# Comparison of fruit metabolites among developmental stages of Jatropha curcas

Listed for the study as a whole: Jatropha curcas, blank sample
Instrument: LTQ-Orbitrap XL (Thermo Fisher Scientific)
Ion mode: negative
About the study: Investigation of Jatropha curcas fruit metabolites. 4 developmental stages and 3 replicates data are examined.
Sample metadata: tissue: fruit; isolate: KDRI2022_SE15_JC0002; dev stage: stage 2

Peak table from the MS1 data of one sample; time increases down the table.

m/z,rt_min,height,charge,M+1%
160.956,0.33,2.6e6,-,-
160.956,0.59,2.3e6,-,-
160.956,0.89,2.4e6,-,-
160.956,1.09,2.3e6,-,-
220.958,1.86,4.5e6,-,-
160.956,1.92,2.2e6,-,-
220.959,2.87,4.5e6,-,-
160.956,3.55,2.0e6,-,-
160.956,3.70,1.9e6,-,-
160.956,4.47,2.0e6,-,-
158.978,4.64,2.8e6,-,-
462.081,4.67,1.6e6,1,14
576.062,4.73,1.2e6,1,32
158.978,4.87,9.6e6,1,3
386.939,4.97,9.1e6,1,35
502.916,4.97,2.8e6,1,41
472.924,4.97,1.3e6,1,49
130.984,4.97,1.3e6,1,12
272.958,5.00,2.0e7,1,24
500.918,5.00,5.6e6,-,-
501.919,5.00,3.3e6,-,-
586.904,5.00,1.3e6,-,-
158.978,5.02,1.1e7,1,11
462.081,5.13,1.4e6,1,17
406.962,5.13,1.3e6,-,-
348.101,5.16,4.8e6,1,15
338.988,5.19,7.1e6,1,6
218.962,5.19,4.4e6,1,7
210.940,5.19,1.5e6,-,-
160.956,5.19,1.1e6,1,6
262.902,5.22,1.3e6,1,12
446.068,5.25,3.1e6,1,16
436.955,5.25,1.9e6,1,6
314.863,5.25,1.3e6,-,-
316.929,5.25,1.1e6,-,-
194.927,5.28,6.7e6,-,-
330.850,5.31,2.3e6,-,-
142.965,5.31,1.6e6,-,-
232.883,5.34,7.2e6,-,-
368.806,5.34,3.0e6,-,-
504.728,5.34,2.2e6,-,-
316.844,5.37,5.7e6,1,2
542.684,5.37,2.7e6,-,-
406.761,5.37,2.7e6,-,-
490.723,5.37,1.5e6,-,-
180.921,5.40,1.2e7,1,1
128.959,5.40,3.2e6,-,-
354.800,5.40,2.6e6,-,-
264.882,5.43,4.0e6,-,-
302.838,5.43,3.7e6,-,-
386.799,5.43,2.9e6,-,-
470.760,5.43,2.0e6,-,-
554.721,5.46,1.4e6,-,-
638.683,5.46,1.2e6,-,-
716.688,5.51,2.6e6,1,17
259.022,5.51,1.8e6,1,7
884.610,5.51,1.4e6,1,27
212.921,5.54,1.0e7,1,3
296.882,5.54,1.0e7,1,4
380.843,5.54,7.9e6,1,5
464.804,5.54,5.8e6,1,6
548.765,5.54,4.4e6,1,6
632.726,5.54,3.3e6,1,8
800.649,5.54,1.9e6,1,25
128.959,5.57,2.8e7,1,2
180.931,5.60,6.5e6,-,-
264.892,5.60,5.2e6,-,-
348.853,5.60,4.6e6,-,-
432.814,5.60,3.3e6,-,-
516.775,5.60,2.0e6,-,-
722.654,5.60,1.2e6,-,-
600.737,5.60,1.1e6,-,-
316.863,5.63,3.6e6,-,-
400.824,5.63,2.6e6,-,-
232.902,5.66,3.7e6,-,-
368.834,5.66,2.1e6,-,-
278.907,5.66,1.7e6,-,-
504.767,5.66,1.3e6,-,-
602.744,5.66,1.1e6,-,-
194.946,5.69,1.2e7,-,-
142.975,5.69,6.7e6,-,-
330.879,5.69,3.7e6,-,-
428.855,5.69,2.9e6,-,-
466.811,5.69,1.9e6,-,-
564.788,5.69,1.7e6,-,-
526.832,5.69,1.4e6,-,-
292.923,5.72,5.0e6,-,-
132.030,5.72,2.9e6,-,-
446.079,5.72,2.7e6,1,14
390.900,5.72,1.1e6,-,-
277.033,5.74,1.6e7,1,7
412.965,5.74,3.1e6,1,5
375.010,5.74,2.3e6,1,6
277.023,5.74,2.3e6,1,6
259.022,5.74,1.7e6,-,-
350.965,5.74,1.4e6,1,4
439.085,5.74,1.3e6,1,11
528.165,5.74,1.2e6,1,20
215.033,5.77,4.7e7,-,-
217.030,5.77,1.5e7,1,6
395.096,5.77,3.0e6,1,10
457.096,5.77,1.7e6,1,9
230.007,5.80,1.1e7,1,4
312.093,5.80,9.9e6,1,9
389.093,5.80,2.8e6,1,9
365.940,5.80,1.3e6,-,-
132.030,5.82,2.8e7,1,4
191.020,5.82,5.3e6,1,5
307.007,5.82,1.6e6,1,6
327.984,5.82,1.1e6,-,-
243.038,5.85,2.8e6,1,5
181.038,5.85,1.5e6,-,-
186.965,5.88,6.6e6,1,2
145.062,5.88,2.2e6,1,5
355.088,5.91,1.4e6,1,13
209.030,5.94,7.8e6,1,6
282.083,5.94,1.8e6,-,-
228.064,5.94,1.3e6,-,-
325.125,5.96,2.1e6,1,7
354.109,5.96,1.2e6,-,-
216.036,5.99,3.0e6,1,15
395.096,5.99,2.9e6,1,12
146.046,6.02,4.3e6,1,5
326.109,6.02,2.8e6,1,9
161.045,6.02,2.5e6,-,-
291.048,6.02,2.0e6,1,6
119.035,6.02,2.0e6,-,-
238.093,6.02,1.5e6,1,8
269.051,6.04,5.0e7,1,9
195.051,6.04,1.7e7,1,6
165.040,6.07,3.8e6,-,-
375.114,6.07,2.9e6,1,10
405.124,6.09,3.6e6,1,11
101.024,6.09,2.6e6,1,4
179.056,6.12,3.2e7,1,7
505.140,6.12,2.7e6,1,14
119.035,6.12,1.8e6,1,4
113.024,6.12,1.3e6,1,4
359.119,6.12,1.1e6,1,12
225.061,6.15,8.4e7,1,8
461.151,6.15,5.4e6,1,15
225.065,6.17,1.1e6,1,6
179.056,6.20,3.5e7,-,-
417.124,6.20,8.8e6,1,12
237.061,6.20,8.6e6,1,7
528.165,6.20,4.3e6,1,17
161.046,6.20,3.4e6,1,7
399.025,6.20,2.4e6,1,13
143.035,6.20,1.5e6,1,6
345.104,6.23,1.3e7,1,12
439.085,6.23,1.6e6,1,12
382.135,6.25,1.4e7,1,15
202.072,6.25,1.3e7,1,8
579.177,6.25,2.6e6,1,21
135.030,6.25,2.3e6,-,-
165.040,6.28,2.2e7,1,6
544.187,6.28,1.2e7,1,19
507.156,6.28,2.1e6,1,17
223.046,6.31,6.5e6,1,6
135.030,6.34,1.1e7,1,3
315.093,6.34,5.6e6,1,9
377.085,6.36,2.3e6,1,11
690.217,6.36,1.8e6,1,27
773.219,6.39,1.8e6,1,27
819.261,6.39,1.7e6,1,33
299.098,6.39,1.4e6,-,-
477.145,6.42,1.7e7,1,17
609.187,6.42,2.9e6,1,21
719.201,6.42,1.9e6,1,26
431.104,6.45,1.0e7,1,13
387.114,6.48,4.9e7,1,15
729.229,6.48,4.8e7,1,29
341.108,6.48,1.0e7,1,12
683.224,6.48,8.8e6,1,23
1025.340,6.48,3.5e6,1,39
1071.345,6.48,3.2e6,1,36
561.077,6.48,2.0e6,1,18
1367.455,6.48,1.2e6,1,65
533.135,6.53,1.6e6,1,18
491.124,6.53,1.1e6,1,18
191.020,6.56,1.4e6,1,5
875.287,6.58,5.5e6,1,29
933.292,6.58,4.0e6,1,35
591.177,6.58,3.9e6,1,21
192.059,6.58,2.4e6,-,-
149.009,6.58,1.8e6,1,3
359.119,6.58,1.2e6,1,15
533.171,6.63,4.5e7,1,20
505.176,6.63,8.8e6,1,18
281.051,6.63,3.3e6,1,8
426.021,6.63,1.6e6,1,11
695.224,6.66,3.8e6,1,22
383.119,6.68,1.6e8,1,16
191.056,6.68,1.1e8,1,7
191.056,6.73,9.8e7,1,0
421.075,6.73,1.1e6,1,13
371.119,6.76,1.5e7,1,14
520.166,6.76,4.2e6,1,37
670.219,6.76,2.4e6,1,24
180.059,6.76,1.5e6,1,16
